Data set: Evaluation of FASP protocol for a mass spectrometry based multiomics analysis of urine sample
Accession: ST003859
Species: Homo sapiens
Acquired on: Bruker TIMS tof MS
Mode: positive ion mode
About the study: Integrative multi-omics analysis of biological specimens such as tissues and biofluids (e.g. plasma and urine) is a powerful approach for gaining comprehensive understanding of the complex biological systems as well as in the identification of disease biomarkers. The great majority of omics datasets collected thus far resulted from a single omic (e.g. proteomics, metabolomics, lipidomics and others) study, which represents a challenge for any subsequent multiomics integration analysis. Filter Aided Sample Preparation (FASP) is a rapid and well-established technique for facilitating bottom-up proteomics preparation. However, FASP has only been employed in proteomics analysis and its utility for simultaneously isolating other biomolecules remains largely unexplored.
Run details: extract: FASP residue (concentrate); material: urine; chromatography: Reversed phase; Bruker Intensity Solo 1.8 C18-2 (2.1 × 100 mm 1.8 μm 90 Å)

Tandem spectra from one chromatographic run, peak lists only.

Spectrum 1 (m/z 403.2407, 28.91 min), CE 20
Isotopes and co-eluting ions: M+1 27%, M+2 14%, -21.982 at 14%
strong: 403.2443, 230.8763, 152.0562, 272.0405
weak: 134.0157, 220.2737, 380.8713

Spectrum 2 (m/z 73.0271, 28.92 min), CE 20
strong: 56.9134, 64.6159

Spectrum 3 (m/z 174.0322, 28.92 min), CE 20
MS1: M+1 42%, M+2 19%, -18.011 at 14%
strong: 55.9334, 133.0641, 72.9360
weak: 107.0984

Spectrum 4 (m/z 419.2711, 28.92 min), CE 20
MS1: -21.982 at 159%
strong: 300.8543, 71.0850, 228.8443, 258.2676, 365.2202

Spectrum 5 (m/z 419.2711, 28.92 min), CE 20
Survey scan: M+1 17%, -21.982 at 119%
strong: 289.0821, 419.2733, 97.9903, 325.8232, 121.0831, 276.1077, 281.3056, 298.6904, 366.4527

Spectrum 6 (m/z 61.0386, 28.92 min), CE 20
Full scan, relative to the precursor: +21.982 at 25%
strong: 47.2939, 54.1113

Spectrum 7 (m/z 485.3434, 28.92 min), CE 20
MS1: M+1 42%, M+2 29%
strong: 45.0324, 57.0697, 304.9157, 285.8070, 254.8560
weak: 110.9218, 221.1423, 272.2689, 280.2942, 297.9819

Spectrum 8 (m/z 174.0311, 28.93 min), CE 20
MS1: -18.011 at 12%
strong: 40.6242, 55.1277, 79.5857, 169.6552

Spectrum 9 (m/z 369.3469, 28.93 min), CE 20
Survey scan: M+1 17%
strong: 45.0333, 57.0703, 201.1619, 71.0864, 135.1150, 163.1135, 189.1571, 369.3504
weak: 287.7532, 328.7702

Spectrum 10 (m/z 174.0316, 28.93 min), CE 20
strong: 62.9191, 85.0958, 112.8603, 136.8728, 140.9630

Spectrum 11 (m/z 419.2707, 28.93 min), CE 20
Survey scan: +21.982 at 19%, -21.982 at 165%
strong: 419.2726, 272.9429, 311.9108, 240.8867

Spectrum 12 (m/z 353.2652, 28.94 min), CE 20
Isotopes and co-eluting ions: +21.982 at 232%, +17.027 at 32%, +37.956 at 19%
strong: 45.0345, 193.9121, 238.0730, 137.0034, 306.9536, 257.8643, 346.7704
weak: 93.9441, 228.0269, 264.7487

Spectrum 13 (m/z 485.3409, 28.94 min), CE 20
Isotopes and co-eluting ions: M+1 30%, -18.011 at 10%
strong: 71.0860, 89.0572, 165.0901, 380.7521, 359.2013, 427.7939, 359.1030, 248.2062, 264.8562, 285.8208

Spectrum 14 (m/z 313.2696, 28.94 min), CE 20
strong: 131.9167, 104.9363, 141.1422, 169.7986

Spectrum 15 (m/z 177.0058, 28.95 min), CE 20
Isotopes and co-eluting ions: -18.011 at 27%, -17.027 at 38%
strong: 78.9962, 55.9338, 56.9409
weak: 104.0479, 146.8149

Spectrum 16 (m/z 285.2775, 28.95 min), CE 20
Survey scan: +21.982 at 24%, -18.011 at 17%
strong: 45.0330, 166.9565, 57.0702, 152.9699, 206.9996
weak: 98.9448, 191.9144, 193.7784, 225.8841, 274.2279

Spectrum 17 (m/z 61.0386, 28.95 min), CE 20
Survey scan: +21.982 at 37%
strong: 45.1441

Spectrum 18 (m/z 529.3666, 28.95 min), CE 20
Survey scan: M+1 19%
strong: 133.0872, 177.1090, 291.2296, 183.0650, 366.2264, 425.9252, 367.1375, 134.0048, 269.9243, 271.3361

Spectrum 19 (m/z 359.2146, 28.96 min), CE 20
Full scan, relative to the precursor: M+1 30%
strong: 44.6775, 58.6457, 80.1701, 110.6670, 121.6736, 122.8240, 124.5703, 334.8167

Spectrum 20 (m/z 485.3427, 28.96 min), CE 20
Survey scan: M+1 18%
strong: 45.0319, 359.2070, 165.0866, 336.9222
weak: 50.9090, 55.9405, 89.8656, 93.9106, 325.8585, 335.3403

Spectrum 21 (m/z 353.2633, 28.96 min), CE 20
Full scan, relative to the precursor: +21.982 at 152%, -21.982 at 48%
strong: 45.0399, 45.0334, 187.9854, 70.9258, 67.0233, 266.0444, 304.7183, 336.2504, 346.4193

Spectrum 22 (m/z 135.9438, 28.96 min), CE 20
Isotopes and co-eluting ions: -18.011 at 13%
strong: 90.1802

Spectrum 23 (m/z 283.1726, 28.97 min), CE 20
strong: 43.0532, 100.0693, 151.0924, 67.0530, 55.0544, 45.0332, 73.0274, 220.5117, 140.0090, 95.0822

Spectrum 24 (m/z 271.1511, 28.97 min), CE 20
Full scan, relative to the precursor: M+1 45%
strong: 125.9969, 130.9768, 134.9201, 166.0768, 53.9092, 87.9967, 125.1464, 132.9588, 223.2320

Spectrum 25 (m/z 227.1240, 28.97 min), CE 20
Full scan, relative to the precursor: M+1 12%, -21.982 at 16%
strong: 43.0536, 65.0388, 41.0381

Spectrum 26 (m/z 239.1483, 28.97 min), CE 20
strong: 45.0326
weak: 57.4315, 66.5301, 93.1658, 106.7571, 120.6960, 136.4723

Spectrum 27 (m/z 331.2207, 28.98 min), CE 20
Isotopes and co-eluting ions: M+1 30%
strong: 41.0371, 71.0861, 150.9111, 159.0798, 55.0532, 209.9356, 55.9347, 172.8724, 151.9131, 130.9776

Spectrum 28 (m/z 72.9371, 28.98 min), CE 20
strong: 72.9358, 57.9303, 60.7244

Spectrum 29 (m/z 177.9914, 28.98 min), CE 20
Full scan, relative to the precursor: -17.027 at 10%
strong: 41.4285, 44.6282, 74.2912, 75.7300, 85.1509, 114.7281, 166.0044

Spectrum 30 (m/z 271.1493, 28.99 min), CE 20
strong: 127.0334, 43.0534, 210.2164, 254.2470, 65.9851, 79.9338, 218.8321, 244.7982
